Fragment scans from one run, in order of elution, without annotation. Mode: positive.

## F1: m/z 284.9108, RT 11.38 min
peak_mz	Abundance (%)
215.8873	14
228.8926	17
242.2789	15
243.8815	16
251.9134	15
253.8971	15
261.8931	100
279.9067	64
281.9292	18
283.2882	17

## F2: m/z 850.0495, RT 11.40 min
peak_mz	Abundance (%)
101.1001	14
203.1353	13
276.1466	14
451.6746	12
452.9371	14
563.9679	18
675.9700	26
808.0016	100
809.0141	31
850.0434	56

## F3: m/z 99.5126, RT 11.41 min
peak_mz	Abundance (%)
87.9912	8
88.0798	7
88.1175	7
88.9673	16
93.0064	12
97.0117	100
98.0061	68

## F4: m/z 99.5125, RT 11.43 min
peak_mz	Abundance (%)
74.9373	10
83.0864	11
88.0044	23
89.0034	13
97.0103	100
97.0520	10
97.9908	13
98.0033	28

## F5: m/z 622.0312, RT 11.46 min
peak_mz	Abundance (%)
185.1797	20
206.0171	10
284.8121	17
518.6768	26
554.6300	10
618.3898	17
619.3090	17
619.3572	36
620.3589	22
622.0281	100

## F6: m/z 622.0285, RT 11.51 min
peak_mz	Abundance (%)
87.0471	25
291.2624	16
539.9711	19
601.2780	17
619.1020	81
619.3774	31
619.7029	16
620.1071	33
620.3809	34
622.0237	100

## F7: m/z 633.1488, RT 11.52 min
peak_mz	Abundance (%)
200.1200	3
223.0652	3
224.0676	4
229.1504	3
355.0657	3
373.0964	11
592.8078	3
593.6168	3
631.3848	4
633.1493	100

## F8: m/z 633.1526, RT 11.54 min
peak_mz	Abundance (%)
87.0433	10
224.0668	3
226.0520	3
355.0798	3
357.0686	3
371.1120	8
372.1045	5
373.1024	17
447.1143	3
633.1508	100

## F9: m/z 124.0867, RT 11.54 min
peak_mz	Abundance (%)
115.9661	13
124.0865	100

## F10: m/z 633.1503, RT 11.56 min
peak_mz	Abundance (%)
87.0440	9
225.0447	6
225.0663	3
299.0687	4
300.0683	3
301.0606	4
355.0750	5
372.0970	5
373.0898	8
633.1495	100

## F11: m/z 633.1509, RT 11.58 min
peak_mz	Abundance (%)
87.0445	10
200.1187	13
224.0644	5
225.0621	9
258.1604	7
358.0656	6
373.1003	8
630.5308	7
631.4039	6
633.1451	100

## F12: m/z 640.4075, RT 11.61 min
peak_mz	Abundance (%)
87.0445	6
88.0551	2
200.1262	4
203.1365	3
256.1357	2
287.1841	3
617.4091	3
637.9254	13
638.4318	11
640.4103	100

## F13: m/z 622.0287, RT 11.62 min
peak_mz	Abundance (%)
108.9900	12
151.0703	10
175.1322	10
218.1593	15
224.1632	11
539.9746	10
619.3583	30
620.2874	12
620.3694	26
622.0292	100

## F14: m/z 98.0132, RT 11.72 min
peak_mz	Abundance (%)
87.0050	37
88.0034	100

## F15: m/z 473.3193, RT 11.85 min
peak_mz	Abundance (%)
249.0668	80
250.0683	18
305.1348	59
306.1359	15
361.1908	100
362.1983	24
363.2150	14
417.2537	46
471.3145	25
473.3177	79

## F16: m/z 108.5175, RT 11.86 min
peak_mz	Abundance (%)
79.9409	27
97.0105	34
98.0140	100
105.8692	17

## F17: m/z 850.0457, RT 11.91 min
peak_mz	Abundance (%)
87.0538	6
190.9002	6
319.9293	6
536.7043	6
675.9785	11
695.9772	6
807.9971	100
809.0029	19
847.4433	6
850.0464	48

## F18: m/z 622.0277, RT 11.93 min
peak_mz	Abundance (%)
125.0521	9
258.8429	13
267.9438	13
331.9555	11
424.0716	12
456.7527	11
540.0056	14
619.3629	19
620.3768	18
622.0230	100

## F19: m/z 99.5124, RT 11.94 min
peak_mz	Abundance (%)
87.9923	12
88.0069	29
89.0025	7
97.0089	100
98.0119	15

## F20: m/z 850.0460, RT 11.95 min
peak_mz	Abundance (%)
230.9242	13
254.1254	6
293.1422	7
655.9761	9
675.9846	11
694.0009	12
807.9993	100
809.0068	16
845.5848	6
850.0429	43

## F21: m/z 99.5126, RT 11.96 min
peak_mz	Abundance (%)
88.0049	23
89.0102	6
90.5062	6
97.0100	38
99.5120	100

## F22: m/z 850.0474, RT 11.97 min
peak_mz	Abundance (%)
231.9139	9
319.9482	9
384.7394	7
487.3400	7
655.9651	9
675.9755	13
693.9989	8
808.0011	100
809.0137	19
850.0507	19

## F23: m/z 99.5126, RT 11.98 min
peak_mz	Abundance (%)
88.0029	8
88.0224	4
97.0092	100
98.0050	21

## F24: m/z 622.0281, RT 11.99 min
peak_mz	Abundance (%)
144.9906	12
158.9683	15
175.1387	12
184.8983	15
346.9570	12
573.3390	15
618.4285	17
618.9089	19
619.3808	27
622.0251	100

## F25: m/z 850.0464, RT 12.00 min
peak_mz	Abundance (%)
157.1210	11
469.0790	12
542.7277	10
563.9605	19
675.8154	10
675.9622	16
676.9950	13
808.0037	100
808.9985	27
850.0457	42

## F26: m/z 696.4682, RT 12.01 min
peak_mz	Abundance (%)
81.0282	14
87.0428	74
203.1264	13
229.1430	23
675.4545	24
675.9549	23
693.5045	21
694.0059	14
694.4956	15
696.4736	100

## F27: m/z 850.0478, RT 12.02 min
peak_mz	Abundance (%)
140.0608	8
184.8927	11
190.9023	15
407.2245	10
675.9866	32
676.9828	9
807.9990	100
808.9339	12
822.8723	9
850.0534	41

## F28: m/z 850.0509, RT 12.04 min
peak_mz	Abundance (%)
141.0776	11
162.0576	8
227.9589	9
245.9431	13
357.9532	8
563.9631	9
808.0019	100
808.9683	11
827.6851	9
850.0416	36

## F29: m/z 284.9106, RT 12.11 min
peak_mz	Abundance (%)
135.1151	23
221.8642	39
233.8987	100
238.8710	24
240.8522	24
243.8771	25
244.8819	34
245.8972	29
256.8887	27
261.8949	84

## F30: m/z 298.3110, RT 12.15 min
peak_mz	Abundance (%)
83.0873	69
90.9778	90
113.0968	62
120.9337	62
174.9882	86
180.9186	79
182.8939	69
231.9482	86
252.9067	72
258.2867	100

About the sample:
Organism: Mus musculus
Mass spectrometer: maXis
Material: urine
Treatment: poly I:C, Streptococcus
Data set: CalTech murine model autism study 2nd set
